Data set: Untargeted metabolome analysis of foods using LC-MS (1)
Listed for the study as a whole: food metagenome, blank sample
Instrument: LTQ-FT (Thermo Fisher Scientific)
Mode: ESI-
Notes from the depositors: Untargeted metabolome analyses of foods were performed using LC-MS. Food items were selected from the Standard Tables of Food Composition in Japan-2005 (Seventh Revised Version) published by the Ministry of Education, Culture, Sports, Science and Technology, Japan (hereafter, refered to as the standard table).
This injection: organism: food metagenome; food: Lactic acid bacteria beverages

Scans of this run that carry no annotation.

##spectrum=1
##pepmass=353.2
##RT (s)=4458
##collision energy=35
Mz 131.0 intensity 38
Mz 259.3 intensity 140
Mz 295.2 intensity 44
Mz 307.1 intensity 31
Mz 309.2 intensity 94
Mz 316.1 intensity 27
Mz 317.3 intensity 63
Mz 335.3 intensity 999
Mz 336.2 intensity 51
Mz 337.2 intensity 166
//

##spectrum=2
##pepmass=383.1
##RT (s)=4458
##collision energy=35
Mz 221.0 intensity 27
Mz 293.2 intensity 44
Mz 323.1 intensity 354
Mz 337.3 intensity 80
Mz 339.2 intensity 65
Mz 341.2 intensity 999
Mz 348.0 intensity 23
Mz 354.8 intensity 35
Mz 364.7 intensity 205
Mz 365.5 intensity 103
//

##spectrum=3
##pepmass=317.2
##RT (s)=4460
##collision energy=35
Mz 255.1 intensity 20
Mz 270.9 intensity 14
Mz 273.1 intensity 10
Mz 299.2 intensity 999
Mz 301.3 intensity 27
//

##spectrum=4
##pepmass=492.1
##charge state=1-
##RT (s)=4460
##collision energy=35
Mz 345.0 intensity 99
Mz 445.5 intensity 83
Mz 448.7 intensity 70
Mz 454.3 intensity 416
Mz 455.5 intensity 302
Mz 456.3 intensity 999
Mz 457.3 intensity 96
Mz 470.5 intensity 49
Mz 475.2 intensity 61
Mz 476.9 intensity 62
//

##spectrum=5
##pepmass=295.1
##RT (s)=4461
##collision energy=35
Mz 100.9 intensity 249
Mz 139.0 intensity 222
Mz 145.1 intensity 223
Mz 161.0 intensity 322
Mz 169.0 intensity 244
Mz 251.2 intensity 461
Mz 253.0 intensity 206
Mz 259.0 intensity 169
Mz 277.3 intensity 999
Mz 279.2 intensity 263
//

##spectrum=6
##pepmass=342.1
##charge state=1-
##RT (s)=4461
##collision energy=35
Mz 142.9 intensity 108
Mz 143.9 intensity 98
Mz 162.0 intensity 103
Mz 178.9 intensity 486
Mz 180.0 intensity 199
Mz 279.3 intensity 213
Mz 297.5 intensity 189
Mz 323.4 intensity 999
Mz 324.4 intensity 354
Mz 325.2 intensity 157
//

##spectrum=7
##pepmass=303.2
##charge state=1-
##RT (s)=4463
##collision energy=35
Mz 285.2 intensity 999
Mz 287.4 intensity 21
//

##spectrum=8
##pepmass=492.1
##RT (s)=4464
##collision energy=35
Mz 427.8 intensity 59
Mz 445.5 intensity 62
Mz 446.8 intensity 60
Mz 447.7 intensity 56
Mz 448.9 intensity 49
Mz 454.2 intensity 513
Mz 455.7 intensity 211
Mz 456.4 intensity 999
Mz 473.8 intensity 73
Mz 477.1 intensity 61
//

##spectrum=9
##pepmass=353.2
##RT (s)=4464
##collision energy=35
Mz 229.3 intensity 38
Mz 243.2 intensity 64
Mz 259.2 intensity 132
Mz 307.1 intensity 76
Mz 309.1 intensity 138
Mz 311.4 intensity 42
Mz 316.2 intensity 51
Mz 317.3 intensity 50
Mz 335.3 intensity 999
Mz 337.1 intensity 258
//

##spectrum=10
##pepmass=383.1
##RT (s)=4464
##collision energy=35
Mz 161.0 intensity 40
Mz 299.4 intensity 61
Mz 323.2 intensity 400
Mz 325.2 intensity 44
Mz 336.9 intensity 97
Mz 339.2 intensity 190
Mz 341.2 intensity 999
Mz 347.1 intensity 99
Mz 364.1 intensity 66
Mz 365.2 intensity 379
//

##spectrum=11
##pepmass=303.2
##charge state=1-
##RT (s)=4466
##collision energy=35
Mz 285.2 intensity 999
Mz 287.3 intensity 18
//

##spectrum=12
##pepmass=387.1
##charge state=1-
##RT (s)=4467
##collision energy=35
Mz 205.7 intensity 13
Mz 315.2 intensity 17
Mz 325.3 intensity 34
Mz 341.2 intensity 999
Mz 342.3 intensity 29
Mz 343.3 intensity 34
Mz 350.4 intensity 16
Mz 359.0 intensity 20
Mz 369.3 intensity 146
Mz 371.5 intensity 28
//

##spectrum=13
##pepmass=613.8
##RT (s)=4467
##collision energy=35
Mz 341.0 intensity 330
Mz 497.7 intensity 481
Mz 516.1 intensity 361
Mz 523.6 intensity 304
Mz 545.8 intensity 632
Mz 567.1 intensity 999
Mz 568.3 intensity 626
Mz 569.7 intensity 467
Mz 591.5 intensity 339
Mz 595.9 intensity 627
//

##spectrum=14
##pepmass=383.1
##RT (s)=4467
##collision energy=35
Mz 171.0 intensity 45
Mz 221.2 intensity 49
Mz 315.0 intensity 34
Mz 321.3 intensity 59
Mz 323.1 intensity 278
Mz 337.2 intensity 59
Mz 339.3 intensity 86
Mz 341.2 intensity 999
Mz 347.1 intensity 129
Mz 365.1 intensity 202
//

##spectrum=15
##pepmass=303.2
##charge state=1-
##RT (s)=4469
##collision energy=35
Mz 285.2 intensity 999
Mz 287.2 intensity 35
//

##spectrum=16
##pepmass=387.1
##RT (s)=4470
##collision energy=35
Mz 298.1 intensity 21
Mz 299.4 intensity 20
Mz 319.2 intensity 18
Mz 325.4 intensity 16
Mz 341.2 intensity 999
Mz 342.4 intensity 19
Mz 343.2 intensity 34
Mz 350.9 intensity 17
Mz 369.2 intensity 82
Mz 371.4 intensity 39
//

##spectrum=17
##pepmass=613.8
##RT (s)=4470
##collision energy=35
Mz 341.1 intensity 686
Mz 371.4 intensity 177
Mz 379.1 intensity 264
Mz 385.3 intensity 234
Mz 454.0 intensity 232
Mz 517.2 intensity 249
Mz 541.7 intensity 369
Mz 567.0 intensity 183
Mz 570.1 intensity 467
Mz 595.5 intensity 999
//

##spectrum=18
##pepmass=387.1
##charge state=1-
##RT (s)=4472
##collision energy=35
Mz 299.2 intensity 23
Mz 341.2 intensity 999
Mz 343.2 intensity 64
Mz 345.0 intensity 19
Mz 350.4 intensity 18
Mz 357.1 intensity 24
Mz 368.6 intensity 49
Mz 369.3 intensity 73
Mz 370.3 intensity 25
Mz 371.5 intensity 58
//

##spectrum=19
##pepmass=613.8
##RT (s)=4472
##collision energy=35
Mz 443.3 intensity 994
Mz 495.6 intensity 383
Mz 533.7 intensity 310
Mz 549.2 intensity 404
Mz 567.3 intensity 365
Mz 568.9 intensity 331
Mz 577.3 intensity 409
Mz 591.3 intensity 501
Mz 595.1 intensity 999
Mz 595.9 intensity 350
//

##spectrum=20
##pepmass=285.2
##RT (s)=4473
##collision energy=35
Mz 219.4 intensity 54
Mz 223.3 intensity 59
Mz 225.2 intensity 98
Mz 239.2 intensity 68
Mz 241.2 intensity 999
Mz 249.2 intensity 107
Mz 257.3 intensity 95
Mz 267.2 intensity 957
Mz 268.1 intensity 71
Mz 269.2 intensity 334
//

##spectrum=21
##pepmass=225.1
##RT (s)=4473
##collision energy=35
Mz 109.1 intensity 35
Mz 139.2 intensity 34
Mz 156.9 intensity 26
Mz 168.9 intensity 26
Mz 179.0 intensity 513
Mz 181.2 intensity 167
Mz 183.0 intensity 25
Mz 188.9 intensity 24
Mz 197.0 intensity 58
Mz 207.1 intensity 999
//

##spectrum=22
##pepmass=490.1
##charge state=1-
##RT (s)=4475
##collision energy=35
Mz 342.4 intensity 18
Mz 376.0 intensity 13
Mz 427.6 intensity 14
Mz 443.2 intensity 10
Mz 445.1 intensity 30
Mz 452.5 intensity 10
Mz 454.2 intensity 999
Mz 455.1 intensity 26
Mz 472.3 intensity 43
//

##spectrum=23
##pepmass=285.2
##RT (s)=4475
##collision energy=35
Mz 223.3 intensity 90
Mz 225.1 intensity 30
Mz 239.2 intensity 29
Mz 241.2 intensity 999
Mz 249.4 intensity 76
Mz 250.1 intensity 23
Mz 267.1 intensity 897
Mz 268.1 intensity 65
Mz 269.2 intensity 207
Mz 270.2 intensity 28
//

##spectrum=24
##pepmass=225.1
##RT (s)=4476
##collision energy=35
Mz 85.0 intensity 26
Mz 155.2 intensity 25
Mz 169.2 intensity 44
Mz 178.9 intensity 567
Mz 181.1 intensity 84
Mz 183.1 intensity 64
Mz 197.1 intensity 69
Mz 207.2 intensity 999
Mz 209.0 intensity 66
Mz 209.9 intensity 22
//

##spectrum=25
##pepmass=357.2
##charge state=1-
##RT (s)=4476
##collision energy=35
Mz 203.3 intensity 23
Mz 271.2 intensity 24
Mz 285.3 intensity 39
Mz 297.4 intensity 26
Mz 311.1 intensity 21
Mz 313.3 intensity 91
Mz 321.2 intensity 57
Mz 323.3 intensity 74
Mz 339.3 intensity 999
Mz 341.3 intensity 165
//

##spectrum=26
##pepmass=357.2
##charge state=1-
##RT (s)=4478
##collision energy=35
Mz 151.1 intensity 35
Mz 243.3 intensity 31
Mz 285.2 intensity 68
Mz 297.0 intensity 55
Mz 311.2 intensity 43
Mz 313.2 intensity 57
Mz 321.1 intensity 41
Mz 323.4 intensity 130
Mz 339.3 intensity 999
Mz 341.3 intensity 200
//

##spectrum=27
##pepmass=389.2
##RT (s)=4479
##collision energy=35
Mz 247.1 intensity 106
Mz 261.1 intensity 145
Mz 275.2 intensity 142
Mz 289.2 intensity 165
Mz 315.3 intensity 111
Mz 341.4 intensity 110
Mz 343.3 intensity 133
Mz 345.2 intensity 176
Mz 353.5 intensity 226
Mz 371.3 intensity 999
//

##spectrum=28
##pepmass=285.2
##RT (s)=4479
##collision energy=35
Mz 155.1 intensity 39
Mz 220.0 intensity 36
Mz 225.2 intensity 71
Mz 239.2 intensity 87
Mz 241.3 intensity 999
Mz 249.2 intensity 147
Mz 267.1 intensity 879
Mz 268.4 intensity 128
Mz 269.3 intensity 400
Mz 270.2 intensity 34
//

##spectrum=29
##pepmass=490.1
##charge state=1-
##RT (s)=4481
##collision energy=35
Mz 400.5 intensity 27
Mz 402.0 intensity 29
Mz 415.4 intensity 16
Mz 429.5 intensity 51
Mz 444.4 intensity 40
Mz 445.8 intensity 39
Mz 454.2 intensity 999
Mz 455.1 intensity 37
Mz 471.4 intensity 36
Mz 472.3 intensity 24
//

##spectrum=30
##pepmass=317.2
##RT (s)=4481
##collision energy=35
Mz 273.0 intensity 17
Mz 299.2 intensity 999
Mz 301.2 intensity 44
//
